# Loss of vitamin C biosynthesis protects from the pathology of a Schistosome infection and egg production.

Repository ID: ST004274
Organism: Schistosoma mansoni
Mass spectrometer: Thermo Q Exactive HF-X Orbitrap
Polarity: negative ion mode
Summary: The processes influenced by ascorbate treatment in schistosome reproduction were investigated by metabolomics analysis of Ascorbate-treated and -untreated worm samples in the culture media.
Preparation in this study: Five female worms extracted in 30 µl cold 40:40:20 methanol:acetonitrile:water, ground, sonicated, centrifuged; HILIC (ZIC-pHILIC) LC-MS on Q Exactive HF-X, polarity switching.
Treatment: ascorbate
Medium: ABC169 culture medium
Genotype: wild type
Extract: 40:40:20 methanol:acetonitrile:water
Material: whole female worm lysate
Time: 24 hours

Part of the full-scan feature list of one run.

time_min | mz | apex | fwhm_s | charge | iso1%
8.74 | 673.202 | 5.5e5 | 10 | 1 | 28
8.74 | 274.141 | 5.1e5 | 11 | - | -
8.74 | 580.046 | 4.3e5 | 16 | - | -
8.74 | 137.024 | 1.8e5 | 33 | - | -
8.74 | 299.065 | 1.6e5 | 10 | - | -
8.74 | 269.089 | 1.4e5 | 5 | - | -
8.76 | 165.015 | 9.4e5 | 8 | - | -
8.76 | 193.035 | 9.2e5 | 23 | 1 | 7
8.76 | 337.001 | 3.9e5 | 19 | - | -
8.76 | 457.194 | 2.3e5 | 10 | - | -
8.76 | 265.083 | 1.9e5 | 8 | - | -
8.76 | 100.986 | 1.3e5 | 21 | - | -
8.76 | 155.037 | 1.0e5 | 8 | - | -
8.76 | 173.957 | 9.5e4 | 21 | - | -
8.78 | 164.981 | 1.1e6 | 8 | 1 | 8
8.78 | 165.014 | 4.4e5 | 7 | - | -
8.78 | 179.014 | 3.2e5 | 26 | - | -
8.78 | 165.028 | 2.3e5 | 17 | - | -
8.78 | 207.051 | 2.0e5 | 30 | - | -
8.78 | 96.009 | 1.6e5 | 32 | - | -
8.78 | 239.010 | 1.6e5 | 5 | - | -
8.78 | 571.237 | 1.4e5 | 8 | - | -
8.80 | 343.995 | 3.0e5 | 10 | - | -
8.80 | 596.020 | 1.7e5 | 16 | - | -
8.80 | 330.095 | 1.4e5 | 23 | - | -
8.80 | 117.056 | 1.1e5 | 50 | - | -
8.80 | 112.052 | 8.8e4 | 18 | - | -
8.81 | 101.061 | 2.3e6 | 15 | - | -
8.81 | 219.062 | 4.4e5 | 11 | - | -
8.81 | 246.073 | 4.1e5 | 19 | - | -
8.81 | 258.921 | 1.1e5 | 11 | - | -
8.81 | 463.168 | 9.7e4 | 16 | - | -
8.81 | 322.986 | 9.4e4 | 10 | - | -
8.81 | 228.028 | 9.1e4 | 9 | - | -
8.81 | 678.024 | 9.1e4 | 11 | - | -
8.81 | 123.056 | 8.7e4 | 19 | - | -
8.81 | 216.051 | 8.5e4 | 7 | - | -
8.83 | 189.052 | 2.6e5 | 18 | - | -
8.83 | 374.132 | 1.2e5 | 18 | - | -
8.83 | 144.975 | 1.0e5 | 29 | - | -
8.83 | 258.073 | 8.7e4 | 7 | - | -
8.85 | 174.041 | 7.7e5 | 9 | - | -
8.85 | 165.016 | 4.4e5 | 7 | - | -
8.85 | 276.084 | 3.5e5 | 14 | - | -
8.85 | 88.056 | 1.5e5 | 26 | - | -
8.87 | 255.238 | 2.3e5 | 33 | - | -
8.87 | 401.130 | 2.0e5 | 9 | - | -
8.87 | 401.007 | 1.1e5 | 11 | - | -
8.87 | 357.105 | 1.0e5 | 8 | - | -
8.87 | 748.016 | 1.0e5 | 13 | - | -
8.87 | 179.035 | 8.7e4 | 15 | - | -
8.87 | 155.037 | 8.5e4 | 68 | - | -
8.89 | 341.109 | 7.4e5 | 10 | - | -
8.89 | 131.035 | 3.3e5 | 43 | - | -
8.89 | 306.989 | 2.9e5 | 23 | - | -
8.89 | 119.037 | 1.8e5 | 6 | - | -
8.89 | 194.906 | 1.7e5 | 24 | - | -
8.89 | 439.086 | 1.3e5 | 8 | - | -
8.91 | 421.006 | 3.3e5 | 8 | - | -
8.91 | 228.063 | 2.8e5 | 16 | - | -
8.91 | 243.028 | 2.4e5 | 9 | - | -
8.91 | 354.994 | 2.1e5 | 7 | - | -
8.91 | 270.968 | 1.6e5 | 8 | - | -
8.91 | 147.946 | 1.2e5 | 57 | - | -
8.91 | 553.047 | 1.1e5 | 7 | - | -
8.91 | 467.035 | 1.1e5 | 14 | - | -
8.91 | 225.008 | 1.1e5 | 16 | - | -
8.93 | 291.084 | 1.9e6 | 11 | 1 | 10
8.93 | 303.095 | 3.3e5 | 16 | - | -
8.93 | 352.997 | 2.9e5 | 10 | - | -
8.93 | 461.081 | 2.5e5 | 8 | - | -
8.93 | 413.124 | 2.1e5 | 10 | - | -
8.93 | 248.973 | 1.5e5 | 32 | - | -
8.93 | 133.014 | 9.1e4 | 15 | - | -
8.93 | 156.030 | 9.0e4 | 17 | - | -
8.93 | 114.078 | 8.4e4 | 50 | - | -
8.95 | 493.027 | 4.1e5 | 8 | - | -
8.95 | 401.016 | 3.5e5 | 13 | - | -
8.95 | 363.034 | 1.6e5 | 7 | - | -
8.95 | 356.993 | 1.3e5 | 7 | - | -
8.97 | 165.058 | 7.3e5 | 14 | - | -
8.99 | 246.968 | 8.2e5 | 10 | - | -
8.99 | 335.018 | 7.5e5 | 10 | 1 | 13
8.99 | 398.956 | 6.1e5 | 7 | - | -
8.99 | 303.035 | 4.5e5 | 19 | - | -
8.99 | 324.946 | 3.5e5 | 17 | - | -
8.99 | 228.958 | 2.4e5 | 10 | - | -
8.99 | 644.030 | 1.6e5 | 19 | - | -
8.99 | 380.945 | 1.3e5 | 9 | - | -
8.99 | 268.916 | 1.3e5 | 10 | - | -
8.99 | 360.016 | 1.0e5 | 8 | - | -
8.99 | 248.957 | 1.0e5 | 9 | - | -
8.99 | 223.029 | 9.9e4 | 44 | - | -
8.99 | 255.159 | 9.2e4 | 25 | - | -
9.01 | 326.935 | 5.4e5 | 10 | - | -
9.01 | 628.056 | 4.6e5 | 16 | 1 | 22
9.01 | 426.015 | 3.8e5 | 8 | - | -
9.01 | 458.977 | 1.9e5 | 9 | - | -
9.01 | 308.924 | 1.7e5 | 8 | - | -
9.01 | 386.901 | 1.6e5 | 11 | - | -
9.01 | 348.001 | 1.5e5 | 8 | - | -
9.01 | 606.355 | 1.4e5 | 11 | - | -
9.01 | 563.069 | 1.3e5 | 9 | - | -
9.01 | 383.033 | 9.7e4 | 7 | - | -
9.01 | 156.994 | 9.6e4 | 33 | - | -
9.01 | 288.950 | 9.5e4 | 8 | - | -
9.02 | 399.010 | 1.4e6 | 11 | 1 | 9
9.02 | 382.550 | 4.3e5 | 19 | 2 | 24
9.02 | 175.947 | 9.8e4 | 33 | - | -
9.04 | 266.968 | 8.5e5 | 13 | - | -
9.04 | 400.146 | 3.0e5 | 10 | 1 | 32
9.04 | 429.021 | 2.5e5 | 14 | - | -
9.04 | 726.034 | 1.9e5 | 13 | - | -
9.04 | 340.125 | 1.6e5 | 11 | - | -
9.04 | 462.221 | 1.4e5 | 11 | - | -
9.04 | 618.086 | 1.3e5 | 14 | - | -
9.04 | 605.801 | 1.2e5 | 11 | - | -
9.04 | 72.009 | 9.4e4 | 46 | - | -
9.06 | 494.128 | 1.5e5 | 8 | - | -
9.06 | 605.794 | 1.4e5 | 13 | - | -
9.06 | 606.347 | 1.3e5 | 14 | - | -
9.06 | 495.183 | 1.2e5 | 14 | - | -
9.06 | 262.997 | 9.6e4 | 9 | - | -
9.06 | 165.040 | 9.5e4 | 27 | - | -
9.06 | 262.093 | 8.5e4 | 25 | - | -
9.08 | 386.956 | 4.2e5 | 10 | - | -
9.08 | 138.980 | 2.8e5 | 10 | - | -
9.08 | 449.153 | 1.8e5 | 24 | - | -
9.08 | 328.938 | 1.0e5 | 10 | - | -
9.08 | 364.945 | 1.0e5 | 5 | - | -
9.08 | 224.024 | 9.8e4 | 7 | - | -
9.08 | 255.310 | 9.3e4 | 33 | - | -
9.10 | 174.947 | 1.7e6 | 29 | - | -
9.10 | 459.031 | 8.5e5 | 9 | - | -
9.10 | 178.973 | 8.0e5 | 36 | - | -
9.10 | 216.929 | 7.3e5 | 10 | - | -
9.10 | 489.041 | 4.5e5 | 10 | - | -
9.10 | 98.974 | 3.5e5 | 11 | - | -
9.10 | 314.880 | 2.6e5 | 15 | - | -
9.10 | 350.935 | 2.0e5 | 9 | - | -
9.10 | 137.987 | 1.8e5 | 35 | - | -
9.10 | 202.072 | 1.7e5 | 17 | - | -
9.10 | 158.925 | 1.7e5 | 10 | - | -
9.10 | 308.058 | 1.6e5 | 18 | - | -
9.10 | 348.971 | 1.6e5 | 11 | - | -
9.10 | 198.918 | 1.6e5 | 9 | - | -
9.10 | 395.039 | 1.4e5 | 9 | - | -
9.10 | 545.969 | 1.4e5 | 13 | - | -
9.10 | 336.888 | 1.2e5 | 27 | - | -
9.10 | 339.200 | 1.2e5 | 33 | - | -
9.10 | 141.019 | 1.1e5 | 14 | - | -
9.10 | 79.957 | 1.1e5 | 18 | - | -
9.10 | 399.046 | 1.1e5 | 7 | - | -
9.10 | 196.951 | 9.7e4 | 8 | - | -
9.10 | 412.882 | 8.8e4 | 7 | - | -
9.12 | 176.936 | 2.5e6 | 9 | - | -
9.12 | 326.989 | 1.8e6 | 8 | 1 | 10
9.12 | 322.045 | 8.7e5 | 10 | - | -
9.12 | 523.999 | 8.2e5 | 9 | - | -
9.12 | 334.880 | 5.7e5 | 8 | - | -
9.12 | 73.029 | 5.6e5 | 14 | - | -
9.12 | 292.924 | 5.0e5 | 8 | - | -
9.12 | 426.005 | 4.6e5 | 13 | - | -
9.12 | 408.012 | 3.1e5 | 13 | - | -
9.12 | 232.903 | 2.8e5 | 13 | - | -
9.12 | 334.975 | 1.4e5 | 7 | - | -
9.12 | 414.846 | 1.4e5 | 8 | - | -
9.12 | 269.249 | 1.3e5 | 17 | - | -
9.12 | 132.946 | 1.3e5 | 16 | - | -
9.12 | 137.044 | 9.5e4 | 46 | - | -
9.12 | 296.870 | 8.8e4 | 11 | - | -
9.12 | 158.082 | 8.5e4 | 35 | - | -
9.12 | 330.880 | 8.4e4 | 9 | - | -
9.14 | 254.913 | 1.1e6 | 13 | - | -
9.14 | 545.981 | 7.7e5 | 15 | 1 | 13
9.14 | 314.906 | 3.2e5 | 10 | - | -
9.14 | 561.955 | 2.8e5 | 11 | - | -
9.14 | 207.015 | 1.4e5 | 23 | - | -
9.14 | 565.955 | 1.4e5 | 15 | - | -
9.14 | 187.098 | 1.3e5 | 17 | - | -
9.14 | 80.963 | 1.2e5 | 14 | - | -
9.14 | 437.007 | 8.5e4 | 8 | - | -
9.16 | 448.004 | 1.1e6 | 21 | 1 | 18
9.16 | 853.053 | 5.5e5 | 9 | 1 | 29
9.16 | 236.903 | 4.5e5 | 14 | - | -
9.16 | 289.116 | 2.9e5 | 9 | - | -
9.16 | 196.895 | 2.1e5 | 16 | - | -
9.16 | 656.042 | 2.0e5 | 8 | - | -
9.16 | 360.116 | 1.9e5 | 9 | - | -
9.16 | 643.958 | 1.9e5 | 14 | - | -
9.16 | 106.507 | 1.6e5 | 10 | - | -
9.16 | 567.963 | 1.5e5 | 18 | - | -
9.16 | 190.018 | 1.2e5 | 27 | - | -
9.16 | 209.013 | 1.2e5 | 21 | - | -
9.16 | 176.944 | 1.2e5 | 11 | - | -
9.16 | 106.508 | 9.7e4 | 8 | - | -
9.16 | 144.067 | 9.5e4 | 56 | - | -
9.16 | 420.021 | 9.0e4 | 5 | - | -
9.18 | 347.040 | 2.3e6 | 11 | 1 | 9
9.18 | 357.000 | 1.0e6 | 11 | - | -
9.18 | 427.019 | 7.4e5 | 10 | - | -
9.18 | 508.013 | 7.2e5 | 14 | 1 | 21
9.18 | 463.978 | 4.4e5 | 16 | - | -
9.18 | 161.046 | 3.4e5 | 130 | - | -
9.18 | 519.052 | 2.2e5 | 8 | - | -
9.18 | 686.052 | 1.8e5 | 10 | - | -
9.18 | 445.017 | 1.8e5 | 10 | - | -
9.18 | 875.034 | 1.4e5 | 10 | - | -
9.18 | 119.032 | 1.3e5 | 33 | - | -
9.18 | 88.025 | 1.1e5 | 16 | - | -
9.18 | 136.048 | 1.1e5 | 37 | - | -
9.18 | 140.035 | 1.0e5 | 118 | - | -
9.18 | 165.007 | 1.0e5 | 10 | - | -
9.18 | 164.035 | 9.9e4 | 45 | - | -
9.18 | 103.040 | 9.6e4 | 35 | - | -
9.18 | 447.091 | 9.3e4 | 14 | - | -
9.18 | 197.040 | 8.9e4 | 10 | - | -
9.20 | 101.024 | 1.8e6 | 19 | - | -
9.20 | 426.184 | 4.7e5 | 10 | - | -
9.20 | 197.013 | 1.2e5 | 10 | - | -
9.20 | 387.010 | 1.1e5 | 15 | - | -
9.20 | 708.034 | 1.0e5 | 11 | - | -
9.20 | 154.051 | 8.3e4 | 92 | - | -
9.21 | 139.043 | 1.6e6 | 31 | - | -
9.21 | 135.030 | 9.6e5 | 29 | - | -
9.21 | 175.025 | 7.6e5 | 10 | - | -
9.21 | 503.999 | 4.7e5 | 9 | - | -
9.21 | 416.966 | 2.4e5 | 14 | - | -
9.21 | 156.999 | 2.3e5 | 323 | - | -
9.21 | 583.937 | 1.2e5 | 23 | - | -
9.21 | 165.033 | 1.0e5 | 10 | - | -
9.23 | 213.035 | 3.0e5 | 27 | - | -
9.23 | 181.014 | 2.7e5 | 21 | - | -
9.23 | 179.035 | 1.3e5 | 6 | - | -
9.23 | 157.051 | 1.2e5 | 140 | - | -
9.23 | 166.015 | 1.0e5 | 37 | - | -
9.25 | 184.984 | 1.3e5 | 78 | - | -
9.25 | 160.025 | 1.2e5 | 11 | - | -
9.25 | 315.958 | 1.1e5 | 7 | - | -
9.25 | 113.061 | 1.0e5 | 29 | - | -
9.27 | 316.954 | 3.7e5 | 10 | - | -
9.27 | 234.914 | 2.2e5 | 10 | - | -
9.27 | 467.190 | 1.4e5 | 15 | - | -
9.27 | 401.030 | 1.2e5 | 7 | - | -
9.27 | 394.932 | 9.5e4 | 8 | - | -
9.27 | 258.945 | 8.8e4 | 22 | - | -
9.27 | 137.967 | 8.6e4 | 46 | - | -
9.27 | 200.943 | 8.3e4 | 23 | - | -
9.29 | 133.042 | 2.7e5 | 17 | - | -
9.29 | 378.981 | 2.1e5 | 22 | - | -
9.29 | 350.103 | 1.3e5 | 9 | - | -
9.29 | 133.010 | 1.2e5 | 7 | - | -
9.29 | 260.125 | 9.0e4 | 13 | - | -
9.33 | 179.014 | 3.5e5 | 10 | - | -
9.33 | 252.924 | 2.4e5 | 13 | - | -
9.33 | 241.012 | 1.4e5 | 13 | - | -
9.39 | 319.044 | 6.1e5 | 14 | 1 | 12
9.39 | 298.932 | 1.2e5 | 22 | - | -
9.39 | 417.174 | 9.6e4 | 14 | - | -
9.41 | 103.004 | 8.9e5 | 9 | - | -
9.41 | 179.014 | 4.1e5 | 5 | - | -
9.41 | 165.023 | 2.9e5 | 15 | - | -
9.41 | 71.014 | 2.5e5 | 18 | - | -
9.41 | 122.025 | 2.0e5 | 329 | - | -
9.41 | 89.044 | 1.7e5 | 32 | - | -
9.41 | 343.090 | 1.4e5 | 11 | - | -
9.41 | 102.028 | 9.6e4 | 22 | - | -
9.41 | 308.073 | 9.1e4 | 30 | - | -
9.41 | 328.059 | 9.0e4 | 31 | - | -
9.41 | 447.062 | 8.8e4 | 13 | - | -
9.43 | 425.081 | 1.0e6 | 15 | 1 | 15
9.43 | 164.981 | 5.1e5 | 10 | - | -
9.43 | 165.015 | 3.8e5 | 14 | - | -
9.43 | 133.011 | 2.3e5 | 14 | - | -
9.43 | 210.008 | 2.2e5 | 9 | - | -
9.43 | 443.153 | 1.5e5 | 20 | - | -
9.43 | 96.952 | 1.2e5 | 14 | - | -
9.43 | 360.141 | 8.4e4 | 11 | - | -
9.43 | 156.994 | 8.3e4 | 17 | - | -
9.44 | 101.061 | 2.0e6 | 8 | - | -
9.44 | 368.059 | 3.9e5 | 18 | 1 | 14
9.44 | 181.009 | 1.5e5 | 31 | - | -
9.44 | 282.958 | 1.1e5 | 25 | - | -
9.44 | 255.158 | 1.1e5 | 9 | - | -
9.44 | 165.032 | 9.4e4 | 9 | - | -
9.44 | 272.089 | 8.5e4 | 34 | - | -
9.46 | 165.059 | 4.5e5 | 13 | - | -
9.46 | 154.947 | 2.5e5 | 29 | - | -
9.46 | 614.241 | 1.3e5 | 8 | - | -
9.46 | 133.022 | 1.1e5 | 15 | - | -
9.48 | 133.043 | 5.2e5 | 7 | - | -
9.48 | 133.004 | 1.4e5 | 8 | - | -
9.48 | 391.946 | 9.6e4 | 20 | - | -
9.48 | 165.005 | 8.7e4 | 8 | - | -
9.48 | 165.026 | 8.5e4 | 26 | - | -
9.50 | 167.002 | 1.9e5 | 23 | - | -
9.50 | 129.092 | 1.4e5 | 40 | - | -
9.50 | 138.020 | 1.3e5 | 24 | - | -
9.52 | 275.022 | 5.6e5 | 7 | - | -
9.52 | 71.014 | 4.3e5 | 8 | - | -
9.52 | 302.065 | 3.1e5 | 9 | - | -
9.52 | 237.988 | 2.7e5 | 13 | 1 | 21
9.52 | 315.965 | 2.4e5 | 21 | - | -
9.52 | 308.992 | 1.4e5 | 6 | - | -
9.52 | 141.019 | 1.3e5 | 25 | - | -
9.52 | 159.011 | 1.2e5 | 10 | - | -
9.52 | 252.973 | 1.1e5 | 7 | - | -
9.52 | 185.155 | 8.9e4 | 63 | - | -
9.54 | 235.992 | 1.2e6 | 18 | - | -
9.54 | 179.014 | 4.5e5 | 8 | - | -
9.54 | 165.015 | 3.5e5 | 6 | - | -
9.54 | 127.015 | 1.7e5 | 65 | - | -
9.54 | 198.954 | 1.5e5 | 23 | - | -
9.54 | 274.026 | 1.4e5 | 8 | - | -
9.54 | 161.006 | 1.3e5 | 15 | - | -
9.54 | 154.996 | 1.1e5 | 10 | - | -
9.54 | 88.056 | 9.1e4 | 18 | - | -
9.56 | 313.969 | 5.7e5 | 22 | - | -
9.56 | 72.993 | 2.2e5 | 24 | - | -
9.58 | 392.943 | 3.4e5 | 22 | 1 | 13
9.60 | 165.023 | 3.2e5 | 33 | - | -
9.60 | 133.042 | 2.5e5 | 6 | - | -
9.60 | 582.252 | 1.7e5 | 16 | 1 | 34
9.60 | 127.897 | 1.1e5 | 11 | - | -
9.60 | 311.002 | 9.8e4 | 7 | - | -
9.60 | 355.089 | 9.7e4 | 14 | - | -
9.60 | 223.029 | 8.7e4 | 12 | - | -
9.62 | 535.037 | 1.0e6 | 10 | 1 | 16
9.62 | 164.979 | 4.5e5 | 6 | - | -
9.62 | 194.997 | 2.3e5 | 10 | - | -
9.62 | 259.099 | 1.9e5 | 9 | - | -
9.62 | 116.934 | 1.1e5 | 22 | - | -
9.62 | 114.980 | 1.1e5 | 10 | - | -
9.62 | 420.092 | 9.9e4 | 9 | - | -
9.62 | 200.955 | 9.0e4 | 22 | - | -
9.64 | 199.969 | 2.0e6 | 10 | - | -
9.64 | 182.997 | 4.3e5 | 16 | - | -
9.64 | 357.000 | 3.6e5 | 11 | - | -
9.64 | 165.015 | 3.0e5 | 14 | - | -
9.64 | 210.008 | 2.6e5 | 8 | - | -
9.64 | 201.965 | 1.7e5 | 9 | - | -
9.64 | 400.007 | 1.7e5 | 11 | - | -
9.64 | 622.081 | 1.0e5 | 11 | - | -
9.66 | 536.113 | 1.1e6 | 12 | 1 | 19
9.66 | 199.001 | 3.6e5 | 10 | - | -
9.66 | 384.033 | 3.0e5 | 14 | - | -
9.66 | 341.026 | 2.9e5 | 15 | - | -
9.66 | 587.030 | 2.6e5 | 11 | - | -
9.66 | 541.034 | 1.8e5 | 9 | - | -
9.66 | 160.962 | 1.5e5 | 9 | - | -
9.66 | 280.983 | 1.1e5 | 17 | - | -
9.66 | 440.028 | 9.8e4 | 9 | - | -
9.66 | 363.048 | 9.4e4 | 17 | - | -
9.66 | 346.126 | 9.3e4 | 16 | - | -
9.66 | 316.981 | 9.1e4 | 9 | - | -
9.66 | 416.966 | 8.4e4 | 7 | - | -
9.67 | 337.000 | 6.6e5 | 9 | - | -
9.67 | 519.052 | 4.2e5 | 9 | - | -
9.67 | 414.977 | 1.5e5 | 10 | - | -
9.67 | 138.980 | 1.2e5 | 8 | - | -
9.67 | 349.054 | 1.0e5 | 15 | - | -
9.69 | 300.979 | 1.5e5 | 9 | - | -
9.69 | 121.005 | 1.3e5 | 29 | - | -
9.69 | 603.004 | 9.9e4 | 13 | - | -
9.69 | 232.925 | 8.5e4 | 28 | - | -
9.71 | 255.308 | 1.0e5 | 77 | - | -
9.71 | 480.982 | 9.8e4 | 16 | - | -
9.71 | 94.030 | 9.7e4 | 34 | - | -
9.71 | 384.116 | 9.7e4 | 12 | - | -
9.71 | 283.260 | 9.4e4 | 17 | - | -
9.73 | 165.058 | 4.8e5 | 14 | 1 | 11
9.73 | 318.094 | 2.9e5 | 18 | - | -
9.73 | 208.935 | 1.7e5 | 14 | - | -
9.73 | 354.044 | 1.5e5 | 10 | - | -
9.73 | 288.084 | 1.1e5 | 20 | - | -
9.73 | 253.218 | 9.9e4 | 88 | - | -
9.73 | 210.932 | 8.9e4 | 7 | - | -
9.75 | 164.980 | 4.7e5 | 11 | - | -
9.75 | 137.996 | 1.2e5 | 120 | - | -
9.77 | 179.056 | 2.2e6 | 6 | - | -
9.77 | 252.925 | 1.0e5 | 18 | - | -
9.77 | 336.899 | 8.8e4 | 34 | - | -
9.79 | 213.035 | 3.8e5 | 17 | - | -
9.79 | 261.073 | 3.8e5 | 18 | 1 | 11
9.79 | 207.015 | 2.2e5 | 16 | - | -
9.79 | 348.105 | 1.5e5 | 13 | - | -
9.79 | 147.030 | 1.2e5 | 41 | - | -
9.79 | 138.040 | 8.4e4 | 17 | - | -
9.81 | 139.043 | 2.1e6 | 21 | - | -
9.81 | 135.030 | 1.2e6 | 20 | 1 | 5
9.81 | 170.997 | 1.5e5 | 51 | - | -
9.81 | 234.914 | 9.2e4 | 17 | - | -
9.81 | 736.168 | 8.7e4 | 16 | - | -
9.83 | 101.024 | 1.2e6 | 29 | - | -
9.83 | 152.986 | 7.0e5 | 8 | - | -
9.83 | 245.996 | 3.5e5 | 9 | - | -
9.83 | 275.089 | 1.6e5 | 14 | - | -
9.83 | 647.917 | 1.2e5 | 14 | - | -
9.83 | 479.091 | 9.1e4 | 10 | - | -
9.85 | 565.926 | 1.5e5 | 21 | - | -
